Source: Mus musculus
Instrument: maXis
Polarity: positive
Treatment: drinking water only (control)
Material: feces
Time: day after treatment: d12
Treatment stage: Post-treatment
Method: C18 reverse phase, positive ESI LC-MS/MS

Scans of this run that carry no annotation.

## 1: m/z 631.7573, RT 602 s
115.0754 : 51, 117.0887 : 46, 175.1294 : 34, 255.1523 : 47, 331.2025 : 44, 337.2025 : 39, 351.2168 : 60, 361.2123 : 43, 366.2215 : 100, 380.2384 : 62, 389.2405 : 67, 395.2435 : 73, 395.7421 : 45, 409.2568 : 36, 419.2534 : 89, 424.2644 : 60, 438.2802 : 57, 438.7787 : 38, 447.2849 : 41, 453.2847 : 97, 453.7821 : 38, 477.2930 : 68, 482.3059 : 34, 482.8029 : 34, 496.8310 : 35, 505.3229 : 38, 511.3256 : 37, 629.0681 : 48

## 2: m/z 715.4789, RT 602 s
117.0888 : 44, 175.1280 : 49, 177.1108 : 41, 233.1698 : 41, 305.1530 : 40, 367.2090 : 47, 371.2324 : 53, 389.2443 : 46, 396.2313 : 49, 447.2834 : 64, 454.2761 : 55, 454.7765 : 41, 467.2996 : 40, 483.2867 : 48, 505.3252 : 79, 512.3130 : 54, 519.8289 : 45, 541.3304 : 40, 563.3650 : 49, 679.4454 : 41, 680.4490 : 41, 682.9324 : 41, 711.4384 : 57, 711.7902 : 100, 712.1212 : 81, 712.4553 : 86, 712.7936 : 72, 713.4463 : 58

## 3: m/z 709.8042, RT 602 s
117.0877 : 71, 133.0839 : 45, 186.1171 : 45, 233.1691 : 48, 313.1908 : 44, 363.1923 : 69, 389.2456 : 52, 396.2324 : 55, 421.2319 : 47, 425.2540 : 47, 425.7565 : 66, 433.2661 : 43, 438.2776 : 38, 447.2831 : 63, 454.2711 : 46, 460.2895 : 40, 479.2796 : 38, 483.2989 : 62, 483.7966 : 38, 653.4214 : 66, 653.7595 : 100, 654.0952 : 71, 654.4252 : 38, 687.4538 : 51, 687.7841 : 50, 688.1099 : 38, 707.4490 : 42, 707.7728 : 49

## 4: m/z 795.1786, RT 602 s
99.0766 : 2, 133.0851 : 2, 144.0780 : 2, 173.0924 : 2, 177.1139 : 3, 217.1143 : 2, 267.1667 : 2, 275.1532 : 2, 402.2515 : 2, 408.2442 : 3, 419.2443 : 4, 433.2445 : 2, 462.2736 : 2, 512.3116 : 2, 621.4004 : 2, 702.4540 : 6, 717.1209 : 2, 717.8000 : 2, 731.4749 : 2, 731.7911 : 2, 746.1395 : 2, 746.4844 : 4, 746.8115 : 3, 747.1525 : 2, 751.1517 : 4, 791.8116 : 2, 793.5193 : 2, 795.1801 : 100

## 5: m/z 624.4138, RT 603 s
157.1177 : 2, 175.1310 : 2, 331.9493 : 1, 344.2062 : 2, 389.2433 : 2, 393.9661 : 2, 402.2509 : 2, 419.2562 : 1, 433.2717 : 1, 447.2837 : 3, 455.9852 : 2, 475.9820 : 2, 477.9837 : 2, 489.3163 : 1, 503.3106 : 2, 505.3233 : 2, 506.3282 : 1, 518.3337 : 1, 539.9962 : 6, 541.0022 : 2, 549.3558 : 2, 558.0126 : 3, 563.3709 : 2, 605.3908 : 1, 607.3860 : 1, 621.4031 : 2, 622.0199 : 38, 624.4121 : 100

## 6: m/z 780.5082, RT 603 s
89.0597 : 2, 177.1050 : 2, 319.1689 : 2, 388.2277 : 1, 402.2313 : 2, 410.2506 : 2, 432.2576 : 2, 467.3140 : 2, 468.2834 : 2, 497.3051 : 2, 523.2989 : 2, 555.3561 : 2, 637.3997 : 2, 667.4363 : 2, 687.4601 : 1, 687.7772 : 3, 702.1231 : 2, 702.4547 : 2, 702.8019 : 2, 709.4615 : 2, 716.7999 : 2, 731.4759 : 2, 731.8127 : 4, 732.1479 : 3, 732.4799 : 2, 765.5058 : 2, 778.5312 : 2, 780.5084 : 100

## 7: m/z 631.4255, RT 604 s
117.0892 : 87, 175.1275 : 57, 313.1934 : 44, 342.2180 : 47, 351.2171 : 44, 361.2134 : 65, 366.2209 : 48, 366.7248 : 47, 380.2406 : 58, 389.2438 : 70, 395.2427 : 49, 409.2576 : 53, 409.7605 : 52, 419.2535 : 59, 424.2700 : 94, 433.2739 : 50, 438.7799 : 47, 447.2841 : 100, 453.2852 : 83, 460.2951 : 45, 477.2914 : 44, 482.3078 : 66, 496.3218 : 41, 505.3248 : 65, 511.8247 : 46, 540.3394 : 48, 569.3618 : 45, 583.3744 : 47

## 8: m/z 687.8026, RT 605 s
115.0762 : 1, 117.0918 : 2, 157.1231 : 1, 175.1344 : 1, 313.2025 : 1, 375.2360 : 1, 380.2477 : 1, 389.2541 : 1, 391.2345 : 1, 405.2522 : 1, 409.2679 : 1, 410.2628 : 1, 446.2894 : 1, 447.2970 : 2, 460.3017 : 1, 463.2876 : 1, 475.3094 : 1, 497.3342 : 1, 504.3265 : 1, 505.3380 : 1, 563.3869 : 1, 621.4270 : 1, 639.1067 : 1, 639.4343 : 1, 651.4383 : 1, 679.4671 : 1, 681.4525 : 1, 687.8030 : 100

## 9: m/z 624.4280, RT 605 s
117.0913 : 1, 313.1997 : 2, 380.2441 : 1, 389.2531 : 2, 401.2497 : 1, 402.2591 : 1, 409.2728 : 1, 431.2809 : 1, 433.2811 : 2, 438.2909 : 1, 447.2967 : 1, 460.8116 : 1, 467.3127 : 1, 477.9969 : 1, 487.8254 : 1, 489.3289 : 1, 491.3221 : 1, 505.3427 : 1, 518.3448 : 1, 540.0109 : 2, 558.0162 : 1, 563.3816 : 1, 607.4069 : 1, 622.0335 : 19, 624.4277 : 100

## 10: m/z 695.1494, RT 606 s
115.0745 : 49, 151.0870 : 73, 313.2002 : 62, 374.2290 : 78, 377.2166 : 71, 378.2212 : 48, 380.2483 : 53, 389.2544 : 65, 402.2603 : 43, 403.2506 : 98, 409.2692 : 75, 409.7751 : 59, 432.2747 : 100, 438.2852 : 53, 447.2946 : 83, 461.2932 : 95, 461.8000 : 56, 490.3160 : 75, 490.8146 : 54, 496.8362 : 48, 505.3391 : 49, 548.3622 : 45, 667.4242 : 48, 672.7923 : 79, 673.1235 : 66, 673.4602 : 47, 679.4702 : 44, 693.1211 : 67

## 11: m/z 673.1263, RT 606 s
108.0884 : 1, 117.0916 : 1, 157.1230 : 1, 175.1356 : 1, 233.1777 : 1, 373.2366 : 1, 389.2530 : 2, 391.2341 : 1, 405.2540 : 1, 409.2680 : 1, 417.2635 : 1, 419.2619 : 1, 433.2763 : 1, 446.2884 : 1, 447.2957 : 2, 453.2952 : 1, 463.2893 : 1, 475.8073 : 1, 505.3349 : 2, 549.3654 : 1, 563.3791 : 1, 607.4039 : 1, 620.4200 : 1, 621.4188 : 1, 624.0927 : 1, 624.4246 : 1, 671.4421 : 1, 673.1264 : 100

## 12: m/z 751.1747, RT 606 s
99.0808 : 1, 133.0869 : 1, 175.1296 : 1, 197.1170 : 1, 333.1920 : 1, 338.2003 : 1, 374.2316 : 1, 377.2153 : 2, 388.2418 : 1, 405.2523 : 1, 417.2676 : 1, 446.2846 : 2, 449.2745 : 1, 453.2965 : 1, 468.3020 : 1, 540.3486 : 1, 609.3875 : 1, 687.4614 : 2, 697.1451 : 1, 702.1412 : 4, 702.4774 : 3, 702.8113 : 3, 703.1463 : 2, 703.4810 : 2, 709.4757 : 2, 731.4840 : 1, 748.1479 : 1, 751.1750 : 100
